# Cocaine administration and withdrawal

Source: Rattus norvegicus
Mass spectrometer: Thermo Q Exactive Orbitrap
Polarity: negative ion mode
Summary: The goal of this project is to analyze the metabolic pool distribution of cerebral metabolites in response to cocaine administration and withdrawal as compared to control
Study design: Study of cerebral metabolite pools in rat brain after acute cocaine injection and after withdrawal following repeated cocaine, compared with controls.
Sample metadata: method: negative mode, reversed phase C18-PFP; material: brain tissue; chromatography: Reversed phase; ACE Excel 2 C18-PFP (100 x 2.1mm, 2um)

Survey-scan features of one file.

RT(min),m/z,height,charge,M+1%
0.53,356.0,1.0e4,-,-
0.53,291.0,8.6e3,1,12
0.54,340.0,2.4e4,-,-
0.55,298.0,3.2e4,-,-
0.55,400.9,2.4e4,1,31
0.55,418.9,2.3e4,-,-
0.55,304.1,2.2e4,1,20
0.55,430.1,1.1e4,-,-
0.55,127.0,8.9e3,-,-
0.55,191.0,8.9e3,1,15
0.55,322.1,5.7e3,-,-
0.55,237.0,5.6e3,-,-
0.55,484.0,5.5e3,-,-
0.56,167.0,2.9e4,1,6
0.56,205.0,2.6e4,1,9
0.56,489.9,1.2e4,-,-
0.56,371.0,8.2e3,-,-
0.56,383.0,7.7e3,-,-
0.56,148.4,6.5e3,-,-
0.56,445.0,6.3e3,1,17
0.56,353.0,5.5e3,-,-
0.56,579.1,1.5e4,1,31
0.56,312.9,1.3e4,-,-
0.56,331.0,8.9e3,-,-
0.57,366.3,2.3e4,-,-
0.57,283.0,2.0e4,1,19
0.57,558.0,5.9e3,-,-
0.58,582.7,9.1e3,-,-
0.58,317.1,9.0e3,-,-
0.58,236.1,8.9e3,-,-
0.58,299.1,7.9e3,-,-
0.58,465.9,5.5e3,-,-
0.58,560.1,3.7e4,-,-
0.58,115.0,3.4e4,-,-
0.58,99.1,3.1e4,-,-
0.58,129.0,3.0e4,-,-
0.58,552.6,2.5e4,-,-
0.58,153.0,2.1e4,-,-
0.58,343.0,2.0e4,1,32
0.58,261.1,1.9e4,-,-
0.58,327.0,1.5e4,-,-
0.58,379.9,1.3e4,-,-
0.58,103.1,1.3e4,-,-
0.58,340.9,8.6e3,1,26
0.58,491.0,5.7e3,-,-
0.59,177.1,3.8e4,-,-
0.59,372.1,3.4e4,-,-
0.59,199.1,3.3e4,-,-
0.59,593.6,2.9e4,1,26
0.59,161.1,2.5e4,-,-
0.59,528.7,2.2e4,-,-
0.59,601.1,1.8e4,-,-
0.59,569.8,1.7e4,1,36
0.59,791.5,1.3e4,-,-
0.59,155.0,1.2e4,-,-
0.59,209.0,9.6e3,-,-
0.59,181.1,9.1e3,-,-
0.59,130.1,8.3e3,-,-
0.59,187.3,7.1e3,-,-
0.60,87.0,3.7e4,-,-
0.60,672.0,3.4e4,-,-
0.60,735.1,2.3e4,-,-
0.60,734.5,1.7e4,-,-
0.60,876.8,1.6e4,-,-
0.60,559.0,1.4e4,-,-
0.60,910.7,1.1e4,-,-
0.60,932.7,1.1e4,-,-
0.60,874.7,9.3e3,-,-
0.60,834.5,8.7e3,-,-
0.60,224.1,7.4e3,-,-
0.60,669.8,6.2e3,-,-
0.60,322.2,5.5e3,-,-
0.60,757.9,3.7e4,-,-
0.60,378.9,3.6e4,-,-
0.60,476.0,3.6e4,-,-
0.60,246.1,3.0e4,-,-
0.60,617.8,2.5e4,-,-
0.60,260.1,2.4e4,-,-
0.60,476.8,2.1e4,-,-
0.60,539.0,2.1e4,-,-
0.60,778.9,1.7e4,-,-
0.60,992.9,1.7e4,-,-
0.60,721.8,1.7e4,-,-
0.60,756.8,1.5e4,-,-
0.60,634.0,1.5e4,-,-
0.60,951.7,1.2e4,-,-
0.60,202.1,8.2e3,-,-
0.60,785.0,7.4e3,-,-
0.60,85.0,6.5e3,-,-
0.60,311.2,6.2e3,-,-
0.60,114.1,5.8e3,-,-
0.61,744.9,4.0e4,-,-
0.61,241.1,3.9e4,-,-
0.61,885.9,3.9e4,-,-
0.61,927.9,3.9e4,1,81
0.61,667.0,3.8e4,-,-
0.61,463.0,3.8e4,-,-
0.61,702.8,3.7e4,-,-
0.61,603.9,3.5e4,-,-
0.61,800.7,3.5e4,1,60
0.61,132.1,3.3e4,-,-
0.61,128.1,3.3e4,-,-
0.61,228.1,3.2e4,-,-
0.61,799.9,3.1e4,-,-
0.61,941.8,2.8e4,-,-
0.61,722.7,2.7e4,1,31
0.61,983.8,2.7e4,-,-
0.61,947.9,2.6e4,-,-
0.61,764.9,2.6e4,-,-
0.61,689.0,2.5e4,-,-
0.61,793.0,2.5e4,-,-
0.61,750.9,2.4e4,-,-
0.61,846.0,2.3e4,-,-
0.61,111.1,1.9e4,-,-
0.61,934.1,1.9e4,-,-
0.61,561.1,1.9e4,-,-
0.61,937.8,1.8e4,-,-
0.61,787.0,1.7e4,-,-
0.61,148.1,1.6e4,-,-
0.61,819.1,1.1e4,-,-
0.61,571.9,5.5e3,-,-
0.62,711.9,3.8e4,-,-
0.62,980.9,3.4e4,-,-
0.62,830.0,3.1e4,-,-
0.62,478.0,3.1e4,-,-
0.62,797.8,3.0e4,1,35
0.62,659.0,3.0e4,-,-
0.62,725.0,2.7e4,-,-
0.62,609.8,2.5e4,-,-
0.62,484.1,2.4e4,-,-
0.62,774.8,2.4e4,-,-
0.62,257.4,2.4e4,-,-
0.62,976.9,2.3e4,-,-
0.62,894.9,2.3e4,-,-
0.62,938.9,2.2e4,-,-
0.62,850.2,2.2e4,-,-
0.62,610.9,2.1e4,-,-
0.62,176.0,1.8e4,-,-
0.62,731.1,1.5e4,-,-
0.62,877.8,1.4e4,-,-
0.62,790.0,1.3e4,-,-
0.62,190.0,7.7e3,-,-
0.62,447.9,2.2e4,-,-
0.62,785.7,6.3e3,-,-
0.64,451.1,3.1e4,-,-
0.64,339.0,3.1e4,-,-
0.64,328.1,2.4e4,-,-
0.64,355.1,2.3e4,-,-
0.64,546.0,2.3e4,-,-
0.64,249.1,2.3e4,-,-
0.64,217.1,2.3e4,-,-
0.64,278.2,2.1e4,-,-
0.64,274.1,2.1e4,-,-
0.64,406.9,2.0e4,-,-
0.64,790.9,2.0e4,-,-
0.64,899.9,2.0e4,-,-
0.64,448.9,1.9e4,-,-
0.64,198.1,1.7e4,-,-
0.64,686.5,4.0e4,1,63
0.64,851.0,3.9e4,-,-
0.64,329.9,3.9e4,-,-
0.64,578.1,3.8e4,-,-
0.64,319.9,3.8e4,-,-
0.64,382.0,3.6e4,-,-
0.64,289.0,3.5e4,-,-
0.64,541.4,3.5e4,-,-
0.64,429.1,3.4e4,-,-
0.64,488.9,3.2e4,-,-
0.64,777.9,3.2e4,-,-
0.64,993.9,3.1e4,1,86
0.64,576.1,3.0e4,1,53
0.64,842.0,2.9e4,-,-
0.64,958.8,2.9e4,1,82
0.64,820.0,2.9e4,1,61
0.64,566.0,2.8e4,-,-
0.64,948.9,2.8e4,-,-
0.64,527.1,2.8e4,-,-
0.64,867.4,2.8e4,-,-
0.64,663.7,2.7e4,-,-
0.64,507.8,2.7e4,-,-
0.64,297.4,2.6e4,-,-
0.64,916.0,2.6e4,-,-
0.64,641.2,2.6e4,-,-
0.64,943.5,2.6e4,-,-
0.64,849.6,2.5e4,-,-
0.64,551.6,2.5e4,-,-
0.64,426.0,2.5e4,-,-
0.64,927.0,2.4e4,-,-
0.64,872.1,2.3e4,-,-
0.64,814.8,2.3e4,1,56
0.64,456.8,2.3e4,-,-
0.64,759.7,2.2e4,-,-
0.64,845.7,2.2e4,-,-
0.64,764.0,2.2e4,-,-
0.64,430.0,2.2e4,-,-
0.64,288.0,2.1e4,-,-
0.64,736.9,2.1e4,-,-
0.64,630.0,2.1e4,-,-
0.64,489.9,2.0e4,-,-
0.64,781.0,2.0e4,-,-
